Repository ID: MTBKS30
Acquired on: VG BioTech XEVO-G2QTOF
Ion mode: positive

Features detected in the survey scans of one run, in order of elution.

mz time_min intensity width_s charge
505.298 6.69 2.2e2 4 -
530.306 6.69 1.3e2 4 -
255.211 6.70 3.8e2 4 -
530.318 6.70 2.1e2 3 -
532.324 6.71 5.4e2 5 -
441.297 6.71 4.7e2 4 -
690.377 6.71 4.2e2 4 -
768.422 6.71 2.0e2 4 -
788.359 6.71 1.7e2 5 -
456.278 6.74 1.7e2 3 -
517.231 6.76 4.7e2 2 -
518.353 6.76 1.4e2 2 -
130.007 6.76 3.3e2 11 -
425.289 6.76 1.3e2 2 -
536.337 6.76 1.3e2 4 -
536.315 6.77 2.8e2 2 -
767.416 6.77 1.8e2 2 -
453.256 6.77 5.2e2 2 -
455.278 6.77 4.5e2 6 -
564.352 6.77 3.3e2 3 1
485.259 6.77 3.2e2 1 -
501.289 6.78 3.5e2 3 -
548.327 6.78 1.9e2 2 -
102.012 6.78 1.5e2 5 -
557.244 6.78 1.8e2 3 -
112.519 6.78 1.5e2 5 -
91.502 6.78 1.3e2 6 -
485.249 6.79 4.7e2 3 -
535.244 6.79 1.6e2 3 -
518.223 6.79 1.3e2 3 -
293.211 6.80 2.5e2 4 -
441.304 6.80 2.1e2 3 -
470.250 6.80 3.2e2 2 -
438.284 6.80 1.4e2 3 -
165.983 6.80 1.3e2 3 -
142.122 6.81 2.2e2 4 -
502.273 6.81 2.0e2 4 -
523.204 6.81 1.4e2 4 -
517.221 6.81 1.3e2 2 -
419.257 6.82 3.6e2 3 -
